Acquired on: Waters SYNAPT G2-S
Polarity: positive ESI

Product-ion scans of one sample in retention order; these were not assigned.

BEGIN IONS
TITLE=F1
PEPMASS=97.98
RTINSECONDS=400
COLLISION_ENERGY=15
52.57 100
END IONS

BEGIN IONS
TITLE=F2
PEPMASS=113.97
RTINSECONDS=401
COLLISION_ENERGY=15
113.96 13
113.74 24
110.94 9
110.62 24
109.57 38
108.60 87
108.13 25
107.53 35
105.57 24
104.71 24
104.15 100
93.99 20
92.08 11
90.98 30
90.13 30
90.10 17
82.46 41
77.01 54
72.92 11
69.59 26
64.91 15
61.02 14
59.64 42
58.02 10
57.22 85
56.14 32
53.45 31
51.14 41
END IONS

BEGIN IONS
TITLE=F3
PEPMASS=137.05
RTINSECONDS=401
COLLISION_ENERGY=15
137.11 21
132.32 16
130.20 100
121.10 44
116.54 99
113.22 11
111.36 17
109.11 15
106.02 26
103.51 22
103.40 11
95.70 19
92.00 10
91.98 9
68.99 30
68.22 21
67.72 9
END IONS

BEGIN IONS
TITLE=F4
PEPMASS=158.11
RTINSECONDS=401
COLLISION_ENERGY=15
158.29 2
158.11 100
154.47 2
143.50 2
143.08 23
142.38 6
140.06 13
133.07 2
132.97 6
129.08 2
129.06 4
128.07 6
127.04 10
122.71 3
118.07 11
117.07 5
115.06 13
114.97 8
98.96 4
91.06 9
77.04 3
75.47 4
63.01 4
END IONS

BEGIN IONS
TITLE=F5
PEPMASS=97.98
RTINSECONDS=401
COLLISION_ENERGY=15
61.15 100
END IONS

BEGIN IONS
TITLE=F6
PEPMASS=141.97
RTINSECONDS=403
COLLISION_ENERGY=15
122.05 34
100.96 97
91.06 73
87.95 41
62.98 100
END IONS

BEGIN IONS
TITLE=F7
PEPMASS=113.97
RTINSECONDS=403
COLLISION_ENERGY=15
114.10 100
92.04 42
END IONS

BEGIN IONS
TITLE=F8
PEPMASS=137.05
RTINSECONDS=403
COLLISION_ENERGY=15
134.08 100
98.97 30
96.97 48
END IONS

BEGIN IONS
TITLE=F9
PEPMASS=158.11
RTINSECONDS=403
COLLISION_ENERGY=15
158.11 100
143.64 4
143.11 6
143.08 27
142.07 2
140.06 9
129.08 4
117.07 12
116.07 7
115.06 22
98.97 5
97.96 2
91.06 24
90.06 7
81.07 12
END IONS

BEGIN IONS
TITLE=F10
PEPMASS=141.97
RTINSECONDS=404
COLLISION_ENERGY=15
128.18 31
128.07 100
END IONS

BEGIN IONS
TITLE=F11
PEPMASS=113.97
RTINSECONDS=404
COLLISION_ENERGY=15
114.11 45
113.74 33
106.09 34
104.66 40
104.26 38
103.59 100
103.07 43
100.86 28
98.81 51
97.99 30
94.78 33
93.17 49
93.12 36
93.10 32
92.01 52
88.61 43
82.96 25
81.68 46
78.42 38
73.69 44
72.63 66
67.01 39
61.30 68
60.65 41
60.22 49
56.06 27
54.73 56
52.06 81
END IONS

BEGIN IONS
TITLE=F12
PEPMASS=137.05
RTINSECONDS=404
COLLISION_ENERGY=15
137.11 100
127.71 21
91.46 53
87.81 31
84.87 21
81.47 98
76.05 20
74.68 31
69.08 33
END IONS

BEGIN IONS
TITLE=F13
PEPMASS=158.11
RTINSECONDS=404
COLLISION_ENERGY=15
158.44 6
158.26 7
158.11 100
145.24 3
144.09 6
143.25 9
143.12 6
143.08 42
143.08 7
128.48 3
128.07 4
128.06 3
118.07 4
115.94 2
115.06 25
100.89 4
97.01 6
91.06 2
END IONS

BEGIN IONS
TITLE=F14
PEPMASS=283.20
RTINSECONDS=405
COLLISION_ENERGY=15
274.33 50
269.00 55
249.15 75
239.06 29
237.06 32
235.30 27
232.29 100
226.12 48
225.02 35
224.36 33
224.02 22
221.04 24
201.11 31
194.13 21
182.95 31
180.04 40
178.89 25
178.01 44
177.10 22
169.85 41
149.06 41
148.99 19
138.99 19
133.09 23
119.01 38
114.98 65
112.01 29
72.94 39
END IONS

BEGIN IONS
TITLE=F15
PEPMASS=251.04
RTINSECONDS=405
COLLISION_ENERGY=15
234.19 28
202.03 23
194.39 18
194.02 44
194.00 92
190.13 54
169.01 19
167.24 100
165.99 24
162.06 55
137.05 21
128.96 36
115.96 21
112.22 18
93.98 60
57.69 19
END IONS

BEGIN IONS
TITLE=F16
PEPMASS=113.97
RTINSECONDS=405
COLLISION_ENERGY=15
86.96 100
END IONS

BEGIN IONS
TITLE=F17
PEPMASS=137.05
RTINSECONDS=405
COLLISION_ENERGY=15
137.05 67
122.07 66
115.02 100
96.97 30
93.94 26
85.11 30
67.61 69
END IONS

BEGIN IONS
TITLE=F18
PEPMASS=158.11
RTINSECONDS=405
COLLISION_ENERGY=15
158.40 2
158.33 2
158.11 100
157.81 2
144.41 3
144.09 4
143.09 12
142.08 6
140.08 15
140.07 4
134.60 5
133.07 4
132.97 2
131.07 2
130.07 4
127.04 9
126.03 5
124.03 5
123.81 3
123.35 2
117.06 3
116.06 8
115.31 7
115.06 21
107.02 12
91.06 5
91.06 2
END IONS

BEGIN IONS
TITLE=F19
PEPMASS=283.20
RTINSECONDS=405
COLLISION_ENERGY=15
269.00 37
255.81 23
251.10 75
241.06 38
237.06 58
231.16 42
225.02 91
218.10 37
215.55 53
200.22 25
183.12 59
180.93 57
168.02 56
162.96 92
162.27 58
162.07 24
159.12 19
159.01 44
155.03 100
152.07 20
148.94 27
143.02 39
133.10 35
131.96 24
128.90 28
119.10 27
88.08 33
END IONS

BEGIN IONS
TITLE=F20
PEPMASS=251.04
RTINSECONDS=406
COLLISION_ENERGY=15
251.16 61
236.63 15
225.06 14
210.09 32
194.15 48
193.00 33
186.90 23
182.92 45
176.92 25
172.95 17
167.93 8
167.93 34
165.97 17
159.07 39
150.92 18
135.88 100
129.96 18
126.94 15
121.07 18
119.88 21
95.06 32
94.63 14
81.04 57
72.94 44
60.64 14
END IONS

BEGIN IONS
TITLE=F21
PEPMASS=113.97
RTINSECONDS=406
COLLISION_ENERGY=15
108.99 32
106.39 52
97.88 24
97.07 19
95.14 74
93.93 23
93.21 39
91.82 29
90.01 24
87.22 45
84.43 29
78.98 18
76.83 30
68.90 33
64.90 67
64.79 44
62.31 51
62.09 38
61.65 34
59.06 36
57.69 54
57.06 17
56.52 29
55.42 94
54.68 32
54.52 33
53.96 100
50.13 36
END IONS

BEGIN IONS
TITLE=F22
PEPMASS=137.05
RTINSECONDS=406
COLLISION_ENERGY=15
124.03 85
122.67 100
115.02 24
114.38 82
100.94 33
99.46 19
98.97 47
98.27 38
96.97 39
56.02 53
55.94 58
END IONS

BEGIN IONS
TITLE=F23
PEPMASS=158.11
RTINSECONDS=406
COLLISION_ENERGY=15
158.11 100
158.10 28
158.06 6
156.09 5
155.03 5
149.10 4
143.08 14
142.07 3
141.97 7
133.08 7
133.03 11
124.53 5
116.07 9
115.06 7
91.06 5
90.85 8
END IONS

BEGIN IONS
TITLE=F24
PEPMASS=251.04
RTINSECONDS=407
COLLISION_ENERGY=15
251.14 100
232.15 41
232.09 21
219.52 21
195.02 45
193.00 37
189.04 37
185.12 62
172.94 38
167.93 23
167.87 22
164.92 33
160.78 36
159.38 41
151.03 21
149.92 35
134.92 79
134.91 30
130.99 28
126.94 34
125.37 53
125.33 21
125.00 48
124.68 20
117.07 37
106.05 99
70.96 36
54.04 51
END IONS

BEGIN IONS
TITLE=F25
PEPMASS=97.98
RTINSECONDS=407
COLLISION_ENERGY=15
84.26 100
END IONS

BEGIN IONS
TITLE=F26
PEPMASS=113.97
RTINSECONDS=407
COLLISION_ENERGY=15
114.07 54
103.92 24
103.48 100
91.06 30
END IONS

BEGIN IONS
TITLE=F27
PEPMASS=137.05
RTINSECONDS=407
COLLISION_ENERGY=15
128.96 53
98.97 35
96.97 73
64.02 48
50.93 100
END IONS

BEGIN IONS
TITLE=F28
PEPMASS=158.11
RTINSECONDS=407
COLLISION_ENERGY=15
158.11 100
158.05 2
143.08 13
141.08 2
131.10 2
130.09 3
118.41 2
115.08 6
115.06 13
115.02 5
91.06 6
89.04 2
END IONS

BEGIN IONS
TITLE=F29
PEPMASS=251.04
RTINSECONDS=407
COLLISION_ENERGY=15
247.09 38
237.08 23
224.06 56
223.82 23
219.21 17
219.09 100
213.02 23
211.14 51
207.11 67
201.02 22
194.17 35
190.97 28
184.32 22
151.03 43
149.93 67
142.98 15
137.99 52
137.89 80
123.05 24
110.73 15
103.67 46
103.06 58
98.47 23
85.07 54
80.06 49
END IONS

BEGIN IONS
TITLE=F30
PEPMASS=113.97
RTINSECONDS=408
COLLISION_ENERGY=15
111.45 57
110.66 51
110.25 100
106.83 84
102.98 43
99.95 70
99.53 53
97.25 52
92.97 16
82.53 55
82.17 69
79.75 73
77.91 20
73.94 43
73.17 48
72.09 28
70.07 27
66.63 64
66.13 60
62.79 67
60.91 49
56.44 51
55.22 52
55.00 14
54.95 44
50.71 66
END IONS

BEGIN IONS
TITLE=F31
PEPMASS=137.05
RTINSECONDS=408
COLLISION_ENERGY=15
134.08 33
131.04 30
124.39 42
121.48 79
120.09 45
120.08 71
115.93 52
110.45 45
108.77 70
96.98 100
96.44 46
92.54 63
90.28 45
84.95 73
END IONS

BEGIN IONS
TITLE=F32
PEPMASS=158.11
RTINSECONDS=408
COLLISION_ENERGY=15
158.11 100
158.06 2
156.10 43
143.43 8
143.34 2
143.08 13
133.08 7
133.03 4
130.07 5
124.03 4
117.76 6
116.29 3
115.98 4
115.06 27
105.08 4
92.07 3
90.21 6
73.20 3
67.50 3
END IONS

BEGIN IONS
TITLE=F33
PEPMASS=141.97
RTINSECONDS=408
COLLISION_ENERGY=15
137.61 55
137.26 33
135.78 31
131.18 85
117.08 37
103.06 100
END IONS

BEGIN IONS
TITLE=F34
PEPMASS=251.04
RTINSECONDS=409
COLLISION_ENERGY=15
251.18 33
251.04 79
236.11 33
234.03 47
212.02 27
202.08 100
200.61 31
194.01 21
190.95 60
177.83 34
175.63 40
174.91 40
174.51 65
172.95 47
170.08 32
170.03 36
163.03 48
162.11 19
151.93 46
149.94 40
143.03 36
131.93 27
129.24 27
129.08 44
124.95 18
123.98 43
84.28 24
57.19 18
END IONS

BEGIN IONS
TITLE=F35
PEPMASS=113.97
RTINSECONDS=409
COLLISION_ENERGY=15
92.01 100
END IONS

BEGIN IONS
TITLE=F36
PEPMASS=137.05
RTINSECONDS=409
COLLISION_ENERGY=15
96.97 41
50.91 100
END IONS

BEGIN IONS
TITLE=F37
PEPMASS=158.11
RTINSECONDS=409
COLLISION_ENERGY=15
158.11 100
156.09 5
154.28 1
146.10 5
145.07 4
143.38 2
143.08 26
142.08 7
142.07 5
139.69 5
130.94 5
130.07 2
129.08 3
128.07 4
116.07 3
115.06 17
113.97 3
97.98 2
82.89 1
66.56 3
END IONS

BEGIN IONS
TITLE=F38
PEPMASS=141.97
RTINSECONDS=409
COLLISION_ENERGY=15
117.07 31
103.96 100
87.25 12
END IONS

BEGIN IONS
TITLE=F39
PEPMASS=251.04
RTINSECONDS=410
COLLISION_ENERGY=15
235.12 82
216.16 56
213.15 100
193.00 13
190.94 35
184.74 30
174.00 33
164.99 24
151.90 24
146.02 18
120.96 68
98.98 19
96.95 26
END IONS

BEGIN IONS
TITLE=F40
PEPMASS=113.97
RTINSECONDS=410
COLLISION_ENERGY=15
105.02 22
103.13 44
98.97 10
98.25 48
95.20 31
94.26 58
90.52 75
86.02 26
81.03 100
80.84 24
80.21 23
79.12 26
75.19 38
74.97 24
66.00 12
65.93 15
65.16 26
64.94 21
61.96 24
58.13 30
58.05 55
56.32 33
56.08 53
54.30 41
54.13 31
53.70 36
53.27 79
52.41 27
END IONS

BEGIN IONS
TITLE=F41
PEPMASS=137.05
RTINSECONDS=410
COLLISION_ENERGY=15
134.81 100
130.05 86
96.97 75
END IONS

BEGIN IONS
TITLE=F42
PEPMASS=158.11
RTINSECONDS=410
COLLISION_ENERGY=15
158.51 2
158.24 3
158.11 100
158.11 87
148.67 22
147.37 8
145.10 5
143.09 20
142.08 3
142.07 5
141.06 3
136.72 11
132.97 3
130.03 4
128.07 6
124.53 8
124.03 10
123.60 6
117.08 9
116.07 20
115.06 14
115.02 6
102.05 4
96.70 5
91.06 7
72.99 8
52.01 4
END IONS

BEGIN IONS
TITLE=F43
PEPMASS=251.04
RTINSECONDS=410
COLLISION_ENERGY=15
247.49 50
234.49 27
213.11 40
211.03 36
196.13 61
195.56 48
193.99 30
191.41 67
190.95 32
176.58 51
169.01 51
168.93 30
157.11 60
149.94 36
148.93 62
136.89 48
133.91 48
133.09 41
132.92 60
131.96 28
130.10 49
128.99 47
122.10 100
119.03 56
118.04 81
117.01 27
106.97 91
80.92 83
END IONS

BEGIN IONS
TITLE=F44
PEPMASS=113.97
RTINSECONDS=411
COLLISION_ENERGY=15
101.56 73
77.01 100
END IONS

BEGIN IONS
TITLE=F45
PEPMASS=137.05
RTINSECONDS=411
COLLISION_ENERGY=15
98.97 95
95.09 100
94.97 41
92.20 76
END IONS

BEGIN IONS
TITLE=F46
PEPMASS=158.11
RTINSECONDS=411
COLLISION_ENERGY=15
158.41 8
158.11 100
156.09 5
143.09 14
143.08 3
140.06 6
135.06 4
128.07 3
128.06 4
124.03 3
116.27 3
116.07 2
115.07 9
115.06 2
92.65 3
91.06 10
END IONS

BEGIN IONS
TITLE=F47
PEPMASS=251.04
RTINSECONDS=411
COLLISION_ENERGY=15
220.11 19
195.05 90
194.99 49
193.00 26
190.97 17
166.10 46
164.08 73
159.10 26
151.02 19
150.93 18
148.92 17
145.10 31
138.97 47
136.92 19
132.91 38
126.94 38
125.09 19
118.93 24
100.94 25
77.01 100
72.78 17
72.36 19
54.88 98
END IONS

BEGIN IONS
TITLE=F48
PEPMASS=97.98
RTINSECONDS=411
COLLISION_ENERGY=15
86.19 100
END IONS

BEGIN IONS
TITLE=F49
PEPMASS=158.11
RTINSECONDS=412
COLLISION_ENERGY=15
158.11 100
157.81 7
148.14 8
144.09 10
143.08 7
142.07 6
142.04 7
141.17 8
141.04 9
130.58 10
127.59 9
121.60 7
120.60 11
119.61 7
116.69 9
115.06 18
114.05 8
113.95 8
113.54 7
113.30 8
113.07 18
112.21 7
95.02 9
83.41 8
82.91 7
73.51 10
72.04 6
67.74 7
END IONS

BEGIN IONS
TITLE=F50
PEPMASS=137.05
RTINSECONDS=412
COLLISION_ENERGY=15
137.05 20
135.02 47
133.05 23
121.82 64
111.05 52
109.03 100
84.37 17
84.28 60
END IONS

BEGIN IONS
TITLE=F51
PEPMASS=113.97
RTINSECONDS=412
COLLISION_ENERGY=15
102.80 51
59.86 100
END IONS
